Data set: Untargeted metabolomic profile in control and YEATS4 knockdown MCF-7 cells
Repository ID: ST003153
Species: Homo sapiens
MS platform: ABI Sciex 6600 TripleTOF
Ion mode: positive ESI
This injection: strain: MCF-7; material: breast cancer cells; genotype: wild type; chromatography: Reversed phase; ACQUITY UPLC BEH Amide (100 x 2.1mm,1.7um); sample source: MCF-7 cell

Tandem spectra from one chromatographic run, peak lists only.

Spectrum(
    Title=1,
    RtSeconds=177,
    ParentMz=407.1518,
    peak_list={388.3189: 34, 337.1783: 22, 319.1501: 22, 241.0639: 22, 223.0477: 100, 187.0596: 11, 184.7984: 11, 179.9305: 11, 179.0569: 63, 176.1184: 11, 147.0826: 11, 129.0578: 11, 128.9141: 11, 123.0949: 11, 104.9914: 11, 86.0543: 11, 85.0287: 34, 59.0629: 11}
)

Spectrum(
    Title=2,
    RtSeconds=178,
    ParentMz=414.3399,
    peak_list={414.3354: 100, 355.2619: 11, 230.0747: 11, 217.2075: 16, 179.0569: 11, 145.0529: 27, 137.1393: 11, 136.0667: 5, 120.0223: 5, 103.0450: 5, 95.0915: 11, 87.0715: 5, 85.0300: 57, 83.0857: 5, 71.0877: 11, 60.0826: 16, 44.0485: 5, 40.0543: 5}
)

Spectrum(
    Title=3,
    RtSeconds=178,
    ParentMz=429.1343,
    peak_list={429.1319: 75, 414.3383: 45, 412.2355: 9, 403.1552: 27, 385.1489: 18, 382.1842: 9, 370.1424: 9, 347.0925: 9, 341.1589: 18, 341.0187: 9, 293.1255: 9, 291.8756: 8, 291.0575: 8, 281.0086: 9, 264.0442: 9, 263.0586: 18, 245.0273: 100, 85.0287: 9}
)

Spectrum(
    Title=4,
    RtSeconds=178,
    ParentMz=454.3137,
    peak_list={313.2872: 100, 282.2917: 9, 239.2454: 4, 216.0698: 3, 104.1105: 3, 62.0616: 11, 44.0504: 51}
)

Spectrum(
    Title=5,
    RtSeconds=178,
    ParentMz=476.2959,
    peak_list={476.3017: 25, 433.2466: 100, 417.2470: 10, 415.2428: 25, 313.2872: 99, 285.0112: 10, 282.2846: 15, 184.0731: 10, 164.0133: 5, 155.0168: 10, 145.9853: 5, 133.0930: 5, 120.9696: 5, 113.0923: 5, 109.0857: 5, 89.9312: 5, 89.0643: 5, 44.0513: 10}
)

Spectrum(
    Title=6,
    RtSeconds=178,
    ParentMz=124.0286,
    peak_list={82.9974: 3, 81.0538: 3, 42.0340: 100}
)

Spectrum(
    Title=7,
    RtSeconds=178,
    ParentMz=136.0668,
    peak_list={136.0650: 61, 119.0390: 100, 109.0563: 6, 94.0433: 7, 92.0263: 18, 67.0309: 11, 65.0143: 8, 55.0310: 5}
)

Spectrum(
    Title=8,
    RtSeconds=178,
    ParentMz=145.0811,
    peak_list={145.0817: 50, 128.0555: 20, 118.0704: 100, 117.0616: 30, 116.0602: 10, 104.0603: 10, 103.9529: 10, 100.9741: 10, 98.9815: 40, 91.0582: 63, 81.0513: 10, 71.9577: 10, 69.0351: 10, 62.9304: 40, 56.9671: 10, 56.0522: 10, 54.9841: 20, 46.0643: 10}
)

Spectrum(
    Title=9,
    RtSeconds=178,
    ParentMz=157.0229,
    peak_list={130.0736: 19, 126.0342: 6, 118.0704: 6, 117.0510: 6, 114.0283: 6, 106.0076: 6, 103.0592: 13, 98.9787: 31, 87.0466: 6, 82.0552: 6, 74.9324: 100, 71.9553: 6, 67.0309: 13, 56.9650: 6, 54.9873: 25, 44.9814: 5, 43.9245: 5, 43.0552: 5}
)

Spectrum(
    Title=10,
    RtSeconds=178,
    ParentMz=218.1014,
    peak_list={157.0796: 7, 147.0588: 11, 146.0652: 3, 145.0817: 100, 130.0671: 5, 118.0673: 8, 98.9787: 3, 91.0582: 3, 86.0999: 3}
)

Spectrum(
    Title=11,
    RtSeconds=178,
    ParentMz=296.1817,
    peak_list={236.1405: 100, 193.1418: 30, 157.0832: 10, 149.0286: 30, 147.0656: 10, 145.0817: 51, 142.0607: 10, 128.0539: 20, 118.0750: 20, 98.9773: 10, 95.0819: 10, 93.0782: 10, 85.0663: 10, 84.9600: 10, 75.9003: 10, 57.0722: 40, 53.9955: 10, 46.0691: 30}
)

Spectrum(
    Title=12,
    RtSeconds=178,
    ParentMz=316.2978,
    peak_list={299.1182: 13, 280.2717: 100, 262.2569: 19, 256.1142: 13, 236.1448: 13, 234.0761: 13, 109.1018: 13, 95.0874: 19, 93.0741: 13, 91.0528: 13, 86.1051: 13, 81.0715: 13, 70.0653: 13, 67.0539: 6, 57.0711: 6, 55.0581: 6, 44.0494: 13, 43.0183: 6}
)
